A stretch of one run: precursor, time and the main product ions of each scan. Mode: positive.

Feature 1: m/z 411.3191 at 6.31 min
• 145.0777 <5>
• 147.0558 <3>
• 173.0749 <100>
• 174.0784 <15>
• 175.0905 <24>
• 176.0942 <3>
• 187.0916 <4>
• 191.0871 <96>
• 192.0911 <12>
• 213.1095 <7>
• 215.1254 <7>
• 231.1224 <3>
• 393.3073 <20>
• 394.3115 <5>
• 411.3176 <9>

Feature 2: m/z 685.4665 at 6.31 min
• 133.0741 <1>
• 135.0930 <1>
• 229.1285 <1>
• 259.1912 <1>
• 261.2049 <1>
• 269.1623 <2>
• 277.2031 <2>
• 278.2057 <1>
• 313.2614 <1>
• 317.1982 <3>
• 333.1932 <4>
• 334.1963 <1>
• 335.2088 <5>
• 336.2122 <1>
• 337.2626 <7>
• 338.2676 <2>
• 351.2466 <1>
• 353.2237 <2>
• 373.2273 <2>
• 389.2245 <2>
• 391.2397 <4>
• 491.3681 <1>
• 531.4036 <2>
• 585.3738 <1>
• 587.4675 <1>
• 589.4827 <3>
• 683.4488 <8>
• 685.4661 <100>

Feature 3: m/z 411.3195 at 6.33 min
• 69.0363 <3>
• 145.0777 <5>
• 147.0559 <5>
• 158.0501 <5>
• 173.0749 <100>
• 174.0793 <17>
• 175.0908 <23>
• 176.0950 <3>
• 187.0920 <5>
• 191.0869 <94>
• 192.0908 <12>
• 213.1097 <8>
• 215.1255 <8>
• 231.1224 <3>
• 241.1420 <4>
• 267.1595 <4>
• 323.2267 <3>
• 393.3077 <16>
• 394.3088 <4>
• 411.3183 <8>

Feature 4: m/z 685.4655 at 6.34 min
• 93.0400 <1>
• 121.0747 <1>
• 135.0951 <1>
• 147.0928 <1>
• 149.1106 <2>
• 227.1099 <2>
• 229.1260 <4>
• 269.1621 <3>
• 277.2046 <4>
• 317.1952 <3>
• 333.1950 <5>
• 335.2095 <4>
• 337.2638 <13>
• 338.2666 <3>
• 351.2434 <3>
• 353.2121 <1>
• 373.2263 <2>
• 389.2223 <3>
• 391.2392 <3>
• 392.2438 <1>
• 491.3689 <4>
• 531.4002 <6>
• 532.4039 <3>
• 589.4805 <5>
• 590.4885 <1>
• 613.4799 <2>
• 683.4526 <10>
• 685.4663 <100>

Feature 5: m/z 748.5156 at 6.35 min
• 123.0901 <18>
• 151.0898 <17>
• 184.0542 <18>
• 259.1936 <17>
• 277.2021 <36>
• 313.2644 <41>
• 337.2640 <22>
• 351.2419 <17>
• 467.3701 <41>
• 507.4043 <28>
• 547.4868 <16>
• 589.4820 <100>
• 590.4880 <38>
• 605.4843 <22>
• 613.4846 <80>
• 614.4849 <27>
• 615.4973 <17>
• 617.4537 <24>
• 633.4475 <32>
• 635.4629 <49>
• 651.4647 <33>
• 653.4738 <62>
• 689.4999 <25>
• 731.4278 <21>
• 733.4487 <27>
• 745.4720 <22>
• 745.5516 <18>
• 748.5078 <20>

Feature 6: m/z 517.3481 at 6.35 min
• 86.0640 <3>
• 104.0789 <14>
• 107.0566 <3>
• 124.9745 <5>
• 149.1101 <2>
• 181.0648 <4>
• 184.0531 <61>
• 271.1885 <2>
• 295.1660 <3>
• 315.2177 <10>
• 337.2686 <4>
• 502.3263 <2>
• 515.3691 <4>
• 517.3470 <100>

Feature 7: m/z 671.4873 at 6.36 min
• 80.0254 <1>
• 95.0540 <1>
• 109.0734 <1>
• 117.0660 <1>
• 121.0731 <1>
• 123.0912 <1>
• 124.0556 <1>
• 133.0774 <1>
• 168.0854 <1>
• 177.0913 <1>
• 255.1957 <1>
• 259.1919 <1>
• 261.2105 <1>
• 271.1936 <1>
• 301.2046 <4>
• 302.2097 <1>
• 317.1958 <2>
• 319.2127 <8>
• 320.2171 <2>
• 357.1922 <1>
• 373.2290 <1>
• 375.2429 <9>
• 376.2446 <2>
• 575.5037 <1>
• 668.4192 <1>
• 668.4558 <2>
• 669.4691 <17>
• 671.4875 <100>

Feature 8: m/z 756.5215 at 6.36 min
• 135.0928 <3>
• 261.2074 <5>
• 263.2233 <4>
• 306.2664 <4>
• 317.2363 <8>
• 337.2640 <7>
• 597.4868 <100>
• 598.4909 <42>
• 599.4978 <16>
• 600.5055 <5>
• 613.4838 <9>
• 614.4904 <4>

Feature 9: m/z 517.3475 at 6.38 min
• 95.0546 <3>
• 104.0784 <27>
• 109.0750 <3>
• 123.0934 <4>
• 124.9725 <5>
• 149.1085 <8>
• 159.0926 <3>
• 184.0538 <100>
• 191.0888 <11>
• 219.1943 <7>
• 231.1208 <3>
• 245.1392 <5>
• 258.0962 <5>
• 273.2111 <3>
• 315.2193 <44>
• 316.2239 <11>
• 337.2659 <7>
• 502.3253 <5>
• 514.3832 <3>
• 515.3761 <6>
• 517.3466 <15>

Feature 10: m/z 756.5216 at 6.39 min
• 121.0754 <3>
• 135.0924 <3>
• 149.1090 <3>
• 261.2077 <6>
• 263.2226 <5>
• 306.2687 <3>
• 317.2368 <11>
• 335.2517 <3>
• 337.2639 <7>
• 597.4874 <100>
• 598.4912 <43>
• 599.4976 <14>

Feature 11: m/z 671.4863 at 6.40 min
• 95.0567 <1>
• 104.0763 <1>
• 117.0638 <1>
• 146.0698 <1>
• 191.1598 <1>
• 301.2033 <2>
• 317.1997 <1>
• 319.2148 <9>
• 320.2171 <2>
• 335.2538 <1>
• 357.1928 <1>
• 373.2240 <1>
• 375.2416 <8>
• 376.2460 <2>
• 377.2518 <1>
• 505.3339 <1>
• 559.3953 <1>
• 653.4846 <1>
• 668.4592 <2>
• 669.4712 <18>
• 671.4871 <100>

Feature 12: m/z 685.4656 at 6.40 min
• 121.0757 <2>
• 135.0923 <2>
• 184.0539 <2>
• 227.1119 <2>
• 229.1290 <3>
• 259.1912 <3>
• 263.2241 <2>
• 277.1999 <3>
• 313.2674 <2>
• 317.1958 <3>
• 333.1911 <4>
• 335.2125 <8>
• 337.2653 <9>
• 349.1896 <3>
• 349.2192 <2>
• 351.2055 <4>
• 373.2263 <2>
• 389.2212 <5>
• 391.2405 <4>
• 491.3685 <4>
• 587.4661 <3>
• 589.4852 <7>
• 590.4823 <3>
• 622.0251 <3>
• 629.4712 <3>
• 682.4446 <4>
• 683.4525 <27>
• 685.4675 <100>

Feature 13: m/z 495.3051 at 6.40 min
• 107.0572 <4>
• 123.0910 <2>
• 154.9872 <6>
• 159.0937 <3>
• 172.9983 <2>
• 173.1149 <2>
• 184.0547 <4>
• 245.2121 <2>
• 263.2227 <3>
• 323.1859 <6>
• 337.2621 <9>
• 341.1985 <7>
• 353.2337 <2>
• 355.2152 <53>
• 356.2161 <12>
• 357.1925 <15>
• 358.1991 <3>
• 359.2106 <27>
• 360.2149 <5>
• 376.2130 <3>
• 435.3175 <35>
• 435.4485 <3>
• 436.3236 <17>
• 453.3324 <3>
• 493.2189 <2>
• 493.2590 <2>
• 493.3199 <9>
• 495.3057 <100>

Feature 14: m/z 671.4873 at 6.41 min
• 301.2032 <1>
• 317.1993 <2>
• 319.2131 <6>
• 320.2179 <1>
• 335.2472 <1>
• 373.2264 <3>
• 375.2431 <6>
• 376.2445 <2>
• 443.2333 <2>
• 668.4581 <1>
• 669.4719 <26>
• 671.4869 <100>

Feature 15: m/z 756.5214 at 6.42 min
• 109.0731 <3>
• 135.0932 <3>
• 149.1100 <4>
• 261.2064 <5>
• 263.2220 <6>
• 304.2524 <3>
• 317.2358 <8>
• 335.2466 <4>
• 337.2640 <9>
• 597.4875 <100>
• 598.4912 <38>
• 599.4977 <20>
• 600.5052 <6>
• 613.4813 <4>

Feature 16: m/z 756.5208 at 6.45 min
• 109.0733 <7>
• 121.0747 <6>
• 135.0927 <8>
• 149.1086 <6>
• 161.1105 <8>
• 163.1257 <6>
• 179.1225 <15>
• 261.2051 <7>
• 263.2240 <12>
• 277.2036 <37>
• 278.2060 <6>
• 295.2132 <12>
• 317.2342 <9>
• 335.2454 <6>
• 337.2642 <24>
• 351.2444 <7>
• 467.3672 <9>
• 521.4147 <7>
• 589.4778 <7>
• 597.4884 <100>
• 598.4907 <40>
• 599.5018 <48>
• 600.5060 <18>
• 613.4826 <89>
• 614.4869 <40>
• 615.4894 <14>
• 655.4775 <7>
• 661.5023 <17>

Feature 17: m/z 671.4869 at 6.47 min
• 301.2008 <1>
• 317.1975 <2>
• 319.2140 <5>
• 320.2199 <1>
• 335.2459 <1>
• 373.2271 <1>
• 375.2425 <5>
• 376.2458 <2>
• 668.4587 <1>
• 669.4711 <24>
• 671.4868 <100>

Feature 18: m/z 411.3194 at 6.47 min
• 69.0369 <5>
• 83.0544 <5>
• 107.0572 <6>
• 109.0737 <8>
• 121.0759 <5>
• 123.0904 <5>
• 145.0773 <9>
• 147.0934 <5>
• 161.0729 <6>
• 173.0752 <86>
• 174.0784 <10>
• 175.0905 <31>
• 187.0929 <8>
• 191.0873 <100>
• 192.0900 <12>
• 201.1077 <9>
• 213.1095 <8>
• 215.1251 <10>
• 227.1268 <13>
• 229.1420 <5>
• 241.1434 <8>
• 269.1758 <10>
• 285.1713 <5>
• 286.1798 <5>
• 287.1877 <7>
• 395.3228 <26>
• 396.3283 <5>
• 411.3193 <54>

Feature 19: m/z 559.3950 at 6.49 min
• 86.0645 <4>
• 122.0390 <4>
• 123.0271 <7>
• 124.0501 <5>
• 125.0677 <6>
• 131.0582 <4>
• 137.0706 <5>
• 142.0612 <4>
• 163.0520 <4>
• 176.1291 <5>
• 191.1586 <4>
• 239.0733 <5>
• 267.1431 <5>
• 281.2108 <4>
• 311.2800 <4>
• 497.3160 <4>
• 529.3397 <4>
• 557.3450 <5>
• 557.3852 <18>
• 559.3936 <100>

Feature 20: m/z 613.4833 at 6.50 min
• 83.0537 <7>
• 95.0576 <9>
• 99.0497 <5>
• 123.0547 <6>
• 131.0624 <10>
• 133.0624 <6>
• 140.0437 <5>
• 145.0769 <9>
• 159.0950 <7>
• 161.0737 <9>
• 161.1046 <7>
• 165.0694 <5>
• 173.1109 <6>
• 175.1205 <9>
• 185.1089 <6>
• 227.1634 <6>
• 233.1395 <9>
• 271.1913 <8>
• 277.2004 <8>
• 301.2001 <5>
• 315.1828 <5>
• 317.2039 <8>
• 335.2060 <12>
• 501.3838 <6>
• 521.4310 <13>
• 595.4666 <5>
• 611.4196 <9>
• 613.4814 <100>

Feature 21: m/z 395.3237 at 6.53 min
• 69.0359 <22>
• 83.0541 <14>
• 109.0720 <10>
• 131.0594 <9>
• 155.0637 <9>
• 157.0785 <38>
• 159.0940 <21>
• 169.0806 <11>
• 171.0953 <9>
• 183.0970 <15>
• 185.1124 <12>
• 195.0981 <14>
• 197.1137 <23>
• 199.1296 <24>
• 209.1133 <20>
• 211.1303 <32>
• 213.1449 <16>
• 223.1315 <20>
• 225.1476 <19>
• 235.1327 <22>
• 237.1480 <9>
• 249.1478 <40>
• 250.1560 <43>
• 251.1640 <32>
• 253.1801 <18>
• 375.2969 <100>
• 376.3022 <26>
• 377.3103 <16>

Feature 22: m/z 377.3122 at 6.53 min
• 69.0361 <4>
• 93.0395 <4>
• 95.0561 <4>
• 107.0570 <8>
• 121.0756 <4>
• 142.0538 <6>
• 149.1091 <12>
• 155.0624 <5>
• 157.0788 <100>
• 158.0822 <14>
• 159.0947 <50>
• 160.0983 <6>
• 171.0955 <9>
• 183.0960 <6>
• 195.0968 <5>
• 197.1133 <8>
• 209.1169 <5>
• 223.1317 <5>
• 225.1467 <5>
• 235.1315 <8>
• 237.1490 <6>
• 249.1492 <17>
• 250.1568 <15>
• 251.1632 <9>
• 252.1732 <4>
• 253.1794 <6>
• 375.2966 <29>
• 377.3123 <75>

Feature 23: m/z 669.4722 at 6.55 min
• 121.0751 <1>
• 135.0929 <1>
• 161.1118 <1>
• 173.1106 <1>
• 179.1241 <1>
• 241.1799 <1>
• 259.1907 <1>
• 277.2036 <1>
• 317.1990 <10>
• 318.2017 <3>
• 319.2108 <2>
• 333.1927 <1>
• 335.2086 <3>
• 335.2476 <1>
• 337.2637 <2>
• 351.2439 <1>
• 373.2268 <6>
• 374.2301 <2>
• 375.2408 <2>
• 376.2452 <1>
• 391.2380 <1>
• 569.4539 <2>
• 570.4605 <1>
• 613.4776 <1>
• 622.0283 <1>
• 666.5015 <2>
• 667.4555 <11>
• 669.4710 <100>

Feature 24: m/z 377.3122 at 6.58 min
• 93.0402 <4>
• 95.0557 <4>
• 107.0583 <5>
• 121.0743 <5>
• 135.0914 <3>
• 142.0540 <4>
• 149.1096 <10>
• 157.0788 <100>
• 158.0843 <9>
• 159.0946 <41>
• 160.0981 <6>
• 171.0959 <8>
• 183.0994 <3>
• 185.1120 <3>
• 195.0977 <4>
• 197.1152 <7>
• 209.1130 <5>
• 223.1307 <4>
• 249.1483 <4>
• 250.1544 <6>
• 251.1628 <5>
• 252.1686 <6>
• 253.1804 <7>
• 375.3002 <7>
• 377.3113 <47>

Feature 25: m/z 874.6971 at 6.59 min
• 184.0535 <10>
• 191.0860 <5>
• 377.3129 <100>
• 378.3168 <32>
• 379.3186 <3>
• 393.3084 <5>
• 395.3246 <8>
• 429.3336 <5>
• 451.3139 <30>

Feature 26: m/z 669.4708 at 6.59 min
• 95.0558 <1>
• 109.0737 <1>
• 259.1913 <1>
• 277.2037 <1>
• 278.2052 <1>
• 317.1982 <8>
• 318.2030 <2>
• 319.2105 <1>
• 333.1922 <3>
• 335.2100 <3>
• 337.2635 <3>
• 338.2684 <1>
• 341.1998 <2>
• 351.2451 <1>
• 373.2277 <5>
• 374.2300 <1>
• 375.2460 <2>
• 389.2230 <1>
• 390.2259 <1>
• 391.2393 <1>
• 569.4556 <1>
• 613.4823 <1>
• 614.4886 <1>
• 622.0331 <2>
• 666.4379 <1>
• 666.4979 <1>
• 667.4541 <9>
• 669.4703 <100>

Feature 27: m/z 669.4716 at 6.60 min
• 119.0576 <1>
• 133.0753 <1>
• 135.0920 <1>
• 277.2036 <1>
• 317.1988 <9>
• 318.2014 <2>
• 319.2117 <2>
• 320.2223 <1>
• 333.1936 <3>
• 334.1943 <1>
• 335.2076 <2>
• 336.2094 <1>
• 337.2632 <3>
• 338.2640 <1>
• 341.2011 <1>
• 351.2426 <1>
• 352.2470 <1>
• 373.2281 <5>
• 374.2298 <2>
• 375.2436 <1>
• 389.2239 <1>
• 391.2392 <1>
• 569.4494 <1>
• 613.4800 <1>
• 622.0273 <2>
• 666.4965 <1>
• 667.4541 <13>
• 669.4709 <100>

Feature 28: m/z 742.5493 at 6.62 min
• 93.0387 <13>
• 95.0557 <14>
• 123.0911 <13>
• 149.1087 <16>
• 154.9887 <13>
• 181.1383 <15>
• 184.0541 <13>
• 245.2096 <14>
• 263.2247 <17>
• 272.2464 <14>
• 277.2041 <34>
• 278.2361 <21>
• 290.2344 <43>
• 291.2246 <16>
• 293.1976 <13>
• 308.2469 <22>
• 337.2638 <38>
• 461.1991 <35>
• 491.3725 <37>
• 531.4014 <49>
• 544.4697 <23>
• 562.4791 <34>
• 599.5020 <100>
• 600.5048 <52>
• 613.4812 <63>
• 614.4856 <20>
• 629.4801 <21>
• 739.5317 <14>

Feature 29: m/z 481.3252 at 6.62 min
• 81.0388 <5>
• 121.0746 <3>
• 135.0925 <4>
• 142.9212 <3>
• 337.2621 <10>
• 353.2357 <100>
• 354.2381 <29>
• 421.3026 <14>
• 422.3060 <4>
• 461.1940 <12>
• 462.2047 <4>
• 479.3347 <8>
• 479.3982 <3>
• 481.3265 <23>

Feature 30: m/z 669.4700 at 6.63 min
• 95.0562 <1>
• 137.1078 <1>
• 161.1098 <1>
• 259.1931 <1>
• 263.2229 <1>
• 277.2036 <1>
• 317.1977 <8>
• 318.2010 <2>
• 319.2152 <4>
• 320.2215 <1>
• 331.1800 <1>
• 333.1934 <2>
• 335.2107 <5>
• 337.2632 <5>
• 338.2660 <1>
• 341.1980 <9>
• 342.2032 <3>
• 351.2428 <3>
• 352.2444 <1>
• 373.2257 <10>
• 374.2278 <2>
• 375.2442 <3>
• 391.2393 <2>
• 613.4779 <2>
• 622.0272 <2>
• 653.4755 <1>
• 667.4539 <18>
• 669.4709 <100>

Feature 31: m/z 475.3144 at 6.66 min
• 97.0732 <3>
• 109.0727 <3>
• 119.0602 <4>
• 121.0731 <3>
• 123.0886 <4>
• 147.0946 <4>
• 161.0745 <3>
• 185.1118 <4>
• 229.1397 <4>
• 321.1721 <100>
• 322.1736 <20>
• 323.1793 <3>
• 337.2625 <7>
• 339.1828 <32>
• 340.1866 <12>
• 341.1952 <4>
• 461.2016 <4>
• 473.3913 <3>

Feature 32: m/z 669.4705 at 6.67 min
• 261.2044 <1>
• 317.1969 <9>
• 318.2021 <2>
• 319.2136 <2>
• 331.1807 <2>
• 333.1951 <5>
• 334.1981 <2>
• 335.2068 <5>
• 337.2664 <3>
• 338.2691 <2>
• 341.2004 <6>
• 373.2258 <8>
• 375.2438 <2>
• 389.2219 <3>
• 391.2361 <2>
• 622.0325 <4>
• 667.4545 <45>
• 669.4710 <100>

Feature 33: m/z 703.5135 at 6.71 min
• 184.0543 <2>
• 244.2112 <2>
• 248.2215 <1>
• 259.2256 <2>
• 262.2378 <2>
• 263.2408 <1>
• 276.2553 <9>
• 277.2576 <2>
• 294.2630 <1>
• 335.2095 <1>
• 337.2637 <2>
• 340.2769 <2>
• 367.2359 <9>
• 368.2419 <2>
• 423.2676 <4>
• 497.3809 <1>
• 502.4577 <3>
• 503.4623 <1>
• 504.4718 <1>
• 520.4720 <1>
• 521.4693 <1>
• 547.3579 <1>
• 561.4722 <1>
• 671.4855 <2>
• 682.5316 <1>
• 700.4894 <1>
• 701.4948 <3>
• 703.5126 <100>

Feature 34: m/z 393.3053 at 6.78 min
• 81.0371 <8>
• 105.0412 <14>
• 107.0619 <7>
• 147.0913 <7>
• 148.9997 <100>
• 150.0045 <11>
• 171.0972 <9>
• 194.0858 <7>
• 197.1134 <16>
• 207.0987 <9>
• 209.1145 <15>
• 211.1300 <16>
• 221.1139 <19>
• 223.1295 <7>
• 224.1353 <7>
• 225.1430 <7>
• 227.1286 <14>
• 235.1344 <9>
• 241.1442 <7>
• 249.1475 <12>
• 250.1542 <12>
• 251.1660 <12>
• 253.1448 <8>
• 263.1660 <7>
• 267.1606 <26>
• 375.2999 <13>
• 391.2878 <12>
• 393.3005 <14>

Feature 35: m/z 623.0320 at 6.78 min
• 269.9214 <4>
• 289.1295 <6>
• 289.9286 <4>
• 290.9129 <5>
• 319.2137 <5>
• 329.9482 <4>
• 331.9405 <5>
• 333.9358 <5>
• 351.9522 <6>
• 373.9560 <5>
• 393.9611 <13>
• 413.9702 <10>
• 415.9666 <10>
• 455.9842 <17>
• 457.2238 <4>
• 457.9735 <4>
• 475.9894 <20>
• 477.9839 <27>
• 540.0040 <77>
• 541.0079 <7>
• 558.0173 <20>
• 559.0187 <4>
• 621.4418 <6>
• 623.0320 <100>

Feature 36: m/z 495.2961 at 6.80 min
• 93.0409 <9>
• 95.0548 <16>
• 103.0574 <7>
• 105.0411 <9>
• 123.0892 <7>
• 133.0758 <7>
• 149.0734 <8>
• 154.9865 <30>
• 175.1274 <10>
• 184.0536 <8>
• 189.1437 <8>
• 209.0588 <11>
• 245.2141 <15>
• 251.0710 <8>
• 263.2208 <18>
• 337.2617 <53>
• 338.2686 <8>
• 353.2377 <42>
• 354.2372 <10>
• 357.1924 <23>
• 358.1977 <8>
• 375.1263 <8>
• 433.3055 <8>
• 435.2332 <7>
• 493.2351 <13>
• 493.2779 <10>
• 493.3353 <13>
• 495.2990 <100>

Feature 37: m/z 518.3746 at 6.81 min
• 86.0672 <5>
• 104.0785 <25>
• 124.9741 <7>
• 184.0532 <100>
• 185.0577 <5>
• 305.1180 <6>
• 337.2716 <5>
• 361.1838 <18>
• 362.1910 <3>
• 515.4489 <3>
• 516.3690 <5>
• 518.3684 <5>

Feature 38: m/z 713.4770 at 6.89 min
• 95.0557 <6>
• 109.0738 <7>
• 121.0758 <4>
• 123.0903 <8>
• 133.0755 <4>
• 135.0915 <4>
• 161.1100 <4>
• 239.2213 <5>
• 245.2103 <8>
• 262.2395 <22>
• 263.2234 <14>
• 272.2445 <5>
• 276.2558 <11>
• 306.2688 <5>
• 335.2495 <5>
• 337.2635 <14>
• 516.4732 <10>
• 534.4865 <6>
• 575.5024 <100>
• 576.5054 <28>
• 597.4874 <14>
• 598.4924 <5>
• 599.5037 <33>
• 600.5061 <11>
• 613.4834 <9>
• 614.4854 <6>
• 615.4985 <13>
• 616.4996 <7>

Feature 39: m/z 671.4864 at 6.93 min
• 335.2086 <10>
• 336.2108 <2>
• 337.2624 <2>
• 373.2278 <1>
• 391.2377 <3>
• 392.2393 <1>
• 531.3641 <1>
• 557.3776 <1>
• 669.4697 <3>
• 671.4863 <100>

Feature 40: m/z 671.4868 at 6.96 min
• 335.2092 <9>
• 336.2129 <2>
• 337.2654 <2>
• 338.2667 <1>
• 391.2379 <4>
• 392.2411 <1>
• 531.3637 <1>
• 557.3803 <1>
• 571.4028 <1>
• 668.4524 <1>
• 669.4711 <3>
• 671.4868 <100>

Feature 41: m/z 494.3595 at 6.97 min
• 95.0542 <2>
• 123.0886 <1>
• 154.9883 <2>
• 191.0834 <1>
• 216.0857 <5>
• 234.0947 <2>
• 242.1005 <1>
• 246.0981 <2>
• 260.1135 <5>
• 274.1281 <2>
• 288.1441 <2>
• 316.1845 <1>
• 329.1626 <2>
• 337.2630 <3>
• 357.1963 <4>
• 358.2016 <2>
• 363.1665 <1>
• 369.2213 <3>
• 370.2287 <7>
• 406.2643 <1>
• 410.2599 <2>
• 411.2676 <2>
• 424.2764 <12>
• 425.2823 <3>
• 476.3492 <8>
• 477.3530 <2>
• 478.3543 <1>
• 494.3585 <100>

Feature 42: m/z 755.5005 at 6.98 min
• 81.0379 <4>
• 95.0558 <7>
• 109.0727 <6>
• 135.0927 <6>
• 142.9229 <7>
• 149.1095 <9>
• 154.9882 <8>
• 161.1100 <6>
• 163.1256 <5>
• 184.0527 <5>
• 243.1956 <11>
• 245.2129 <6>
• 261.2082 <26>
• 262.2098 <4>
• 263.2235 <16>
• 317.2372 <13>
• 335.2480 <7>
• 337.2635 <33>
• 338.2650 <6>
• 379.2764 <10>
• 461.2018 <16>
• 477.1957 <17>
• 597.4871 <100>
• 598.4893 <44>
• 599.5012 <30>
• 600.5044 <9>
• 615.4979 <59>
• 616.5002 <22>

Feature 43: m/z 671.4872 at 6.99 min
• 313.2596 <1>
• 319.2096 <1>
• 333.1929 <1>
• 335.2101 <10>
• 336.2097 <2>
• 337.2651 <1>
• 338.2662 <1>
• 391.2393 <6>
• 392.2408 <2>
• 531.3619 <2>
• 557.3738 <1>
• 558.3821 <1>
• 571.3967 <1>
• 572.3964 <1>
• 668.4666 <1>
• 669.3561 <1>
• 669.4132 <1>
• 669.4732 <8>
• 671.4865 <100>

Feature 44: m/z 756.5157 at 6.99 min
• 95.0562 <7>
• 123.0907 <6>
• 135.0931 <6>
• 142.9250 <8>
• 149.1095 <9>
• 154.9871 <5>
• 161.1101 <7>
• 163.1257 <6>
• 175.1286 <5>
• 184.0533 <7>
• 243.1955 <9>
• 245.2126 <6>
• 261.2071 <30>
• 263.2221 <14>
• 317.2365 <16>
• 335.2478 <8>
• 337.2653 <29>
• 338.2668 <7>
• 379.2758 <12>
• 461.2006 <15>
• 477.1945 <19>
• 597.4865 <99>
• 598.4887 <33>
• 599.4989 <31>
• 600.5070 <13>
• 615.4979 <100>
• 616.5004 <46>
• 617.5081 <8>

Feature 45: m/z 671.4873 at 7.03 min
• 333.1929 <14>
• 335.2108 <9>
• 337.2672 <3>
• 389.2227 <4>
• 669.4711 <100>
• 671.4857 <78>

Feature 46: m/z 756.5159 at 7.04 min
• 81.0365 <7>
• 95.0558 <10>
• 109.0733 <11>
• 133.0773 <7>
• 135.0920 <9>
• 142.9228 <14>
• 149.1100 <11>
• 184.0526 <21>
• 243.1962 <10>
• 261.2070 <20>
• 263.2226 <34>
• 317.2370 <16>
• 337.2636 <40>
• 338.2633 <9>
• 379.2762 <11>
• 461.1996 <28>
• 477.1932 <22>
• 597.4880 <98>
• 598.4908 <44>
• 599.5041 <93>
• 600.5054 <35>
• 601.5168 <9>
• 613.4775 <8>
• 615.4994 <100>
• 616.5009 <47>
• 617.5060 <14>
• 753.4805 <7>
• 754.4771 <8>

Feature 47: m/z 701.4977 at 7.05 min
• 80.9169 <2>
• 105.0416 <5>
• 109.0740 <3>
• 264.2285 <3>
• 289.1207 <2>
• 337.2641 <2>
• 341.1979 <2>
• 355.0635 <3>
• 365.2216 <13>
• 366.2248 <3>
• 421.2506 <5>
• 422.2500 <2>
• 437.1840 <2>
• 467.3016 <2>
• 561.4871 <2>
• 589.4797 <6>
• 590.4888 <2>
• 599.5062 <2>
• 600.5062 <7>
• 601.5067 <3>
• 638.4987 <2>
• 641.4742 <2>
• 698.4943 <2>
• 699.3983 <2>
• 699.4836 <11>
• 699.5210 <9>
• 699.6481 <2>
• 701.4988 <100>

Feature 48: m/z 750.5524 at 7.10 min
• 496.3233 <1>
• 750.5524 <100>

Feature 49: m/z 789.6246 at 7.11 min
• 259.2277 <15>
• 260.2309 <5>
• 272.2445 <18>
• 273.2475 <4>
• 276.2553 <100>
• 277.2567 <21>
• 294.2681 <9>
• 310.2588 <4>
• 337.2646 <3>
• 338.2957 <7>
• 368.3064 <20>
• 369.3115 <6>
• 518.4922 <5>
• 530.4913 <53>
• 531.4958 <20>
• 532.5021 <10>
• 533.5081 <4>
• 548.5024 <39>
• 549.5040 <14>
• 550.5099 <4>
• 710.5578 <30>
• 711.5612 <15>
• 712.5609 <5>

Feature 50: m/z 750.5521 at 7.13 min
• 750.5521 <100>

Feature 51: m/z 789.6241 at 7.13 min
• 133.0748 <3>
• 135.0948 <5>
• 247.2273 <4>
• 259.2269 <21>
• 260.2302 <5>
• 272.2450 <21>
• 273.2494 <4>
• 276.2561 <100>
• 277.2594 <26>
• 278.2624 <4>
• 294.2679 <11>
• 310.2614 <9>
• 338.2987 <5>
• 350.2950 <4>
• 368.3070 <19>
• 369.3105 <8>
• 518.4944 <6>
• 530.4912 <56>
• 531.4934 <22>
• 532.5042 <17>
• 533.5096 <5>
• 548.5014 <49>
• 549.5050 <18>
• 550.5090 <4>
• 710.5574 <41>
• 711.5614 <21>
• 712.5654 <5>

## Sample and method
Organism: Agaricus buckmacadooi
Acquired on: impact HD
Study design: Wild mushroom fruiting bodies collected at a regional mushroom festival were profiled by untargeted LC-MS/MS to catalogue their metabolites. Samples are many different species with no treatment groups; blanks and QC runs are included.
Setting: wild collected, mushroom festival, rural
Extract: methanol
Material: mushroom fruiting body tissue
Title: Mount Pisgah Mushrooms 2019 Samples
Repository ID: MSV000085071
